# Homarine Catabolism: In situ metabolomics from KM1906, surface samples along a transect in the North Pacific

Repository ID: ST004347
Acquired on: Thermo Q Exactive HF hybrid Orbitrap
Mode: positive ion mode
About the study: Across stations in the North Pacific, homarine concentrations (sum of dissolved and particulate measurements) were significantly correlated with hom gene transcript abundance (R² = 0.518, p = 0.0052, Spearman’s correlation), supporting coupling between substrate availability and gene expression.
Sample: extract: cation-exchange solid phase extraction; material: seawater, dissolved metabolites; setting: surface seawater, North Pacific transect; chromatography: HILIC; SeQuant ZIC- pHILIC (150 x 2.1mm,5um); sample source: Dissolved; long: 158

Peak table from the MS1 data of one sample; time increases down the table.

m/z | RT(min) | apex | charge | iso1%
138.175 | 5.65 | 2.8e4 | - | -
90.092 | 5.67 | 9.1e4 | - | -
400.887 | 5.67 | 9.0e4 | - | -
227.287 | 5.67 | 5.7e4 | - | -
138.140 | 5.67 | 5.2e4 | - | -
399.109 | 5.67 | 4.2e4 | - | -
123.918 | 5.67 | 3.4e4 | - | -
358.201 | 5.72 | 6.3e4 | - | -
315.301 | 5.72 | 5.0e4 | - | -
79.042 | 5.72 | 4.2e4 | - | -
84.058 | 5.72 | 4.2e4 | - | -
278.903 | 5.72 | 3.5e4 | - | -
261.121 | 5.73 | 7.8e4 | - | -
313.996 | 5.73 | 5.3e4 | - | -
384.403 | 5.73 | 4.7e4 | - | -
215.088 | 5.73 | 4.7e4 | - | -
203.045 | 5.73 | 4.6e4 | - | -
122.097 | 5.73 | 4.1e4 | - | -
137.971 | 5.73 | 3.4e4 | - | -
234.185 | 5.75 | 4.8e4 | - | -
74.061 | 5.75 | 4.7e4 | - | -
129.102 | 5.75 | 2.8e4 | - | -
140.640 | 5.76 | 6.0e4 | - | -
73.077 | 5.76 | 5.0e4 | - | -
212.212 | 5.76 | 3.6e4 | - | -
108.045 | 5.76 | 3.2e4 | - | -
93.058 | 5.78 | 6.0e4 | - | -
227.283 | 5.78 | 5.9e4 | - | -
420.332 | 5.78 | 4.5e4 | - | -
163.058 | 5.78 | 3.8e4 | - | -
164.045 | 5.79 | 9.8e4 | - | -
102.067 | 5.79 | 5.0e4 | - | -
224.071 | 5.79 | 4.9e4 | - | -
127.087 | 5.79 | 4.0e4 | - | -
388.212 | 5.79 | 3.2e4 | - | -
67.042 | 5.79 | 2.9e4 | - | -
166.097 | 5.81 | 9.2e4 | - | -
208.127 | 5.81 | 5.1e4 | - | -
336.326 | 5.81 | 4.7e4 | - | -
159.030 | 5.81 | 4.5e4 | - | -
140.107 | 5.81 | 4.0e4 | - | -
189.113 | 5.82 | 5.3e4 | - | -
140.959 | 5.82 | 2.9e4 | - | -
69.045 | 5.82 | 2.3e4 | - | -
116.071 | 5.84 | 4.6e4 | - | -
324.217 | 5.84 | 3.8e4 | - | -
356.279 | 5.84 | 2.8e4 | - | -
146.081 | 5.84 | 2.3e4 | - | -
123.916 | 5.84 | 2.1e4 | - | -
256.263 | 5.85 | 4.3e4 | - | -
342.107 | 5.85 | 3.9e4 | - | -
156.150 | 5.85 | 3.6e4 | - | -
520.355 | 5.85 | 3.4e4 | - | -
151.096 | 5.85 | 3.3e4 | - | -
107.086 | 5.85 | 2.8e4 | - | -
318.028 | 5.85 | 2.7e4 | - | -
150.027 | 5.85 | 2.7e4 | - | -
340.268 | 5.87 | 6.4e4 | - | -
121.072 | 5.87 | 4.0e4 | - | -
171.138 | 5.87 | 3.3e4 | - | -
288.289 | 5.87 | 2.8e4 | - | -
708.512 | 5.88 | 4.3e4 | - | -
170.027 | 5.88 | 4.0e4 | - | -
438.379 | 5.88 | 2.8e4 | - | -
68.050 | 5.88 | 2.5e4 | - | -
114.105 | 5.88 | 2.1e4 | - | -
160.133 | 5.88 | 1.8e4 | - | -
436.342 | 5.90 | 6.2e4 | - | -
230.056 | 5.90 | 3.8e4 | - | -
185.165 | 5.90 | 3.6e4 | - | -
186.196 | 5.90 | 3.0e4 | - | -
236.113 | 5.90 | 2.9e4 | - | -
89.060 | 5.90 | 2.9e4 | - | -
188.128 | 5.90 | 2.7e4 | - | -
110.060 | 5.90 | 2.6e4 | - | -
153.091 | 5.90 | 2.5e4 | - | -
225.134 | 5.90 | 2.5e4 | - | -
73.065 | 5.90 | 2.2e4 | - | -
228.232 | 5.91 | 4.0e4 | - | -
105.034 | 5.91 | 2.8e4 | - | -
239.128 | 5.91 | 2.5e4 | - | -
82.066 | 5.91 | 2.4e4 | - | -
244.263 | 5.93 | 3.5e4 | - | -
140.062 | 5.93 | 3.5e4 | - | -
88.051 | 5.93 | 3.3e4 | - | -
181.122 | 5.93 | 2.4e4 | - | -
371.327 | 5.93 | 2.3e4 | - | -
198.149 | 5.93 | 2.0e4 | - | -
71.050 | 5.95 | 2.2e4 | - | -
117.111 | 5.95 | 1.9e4 | - | -
62.037 | 5.95 | 1.7e4 | - | -
144.102 | 5.95 | 1.7e4 | - | -
111.081 | 5.95 | 1.6e4 | - | -
195.027 | 5.96 | 7.1e4 | - | -
105.044 | 5.96 | 2.9e4 | - | -
233.056 | 5.96 | 2.8e4 | - | -
121.101 | 5.98 | 1.9e4 | - | -
147.055 | 5.98 | 1.8e4 | - | -
186.185 | 5.99 | 2.2e4 | - | -
302.305 | 5.99 | 1.6e4 | - | -
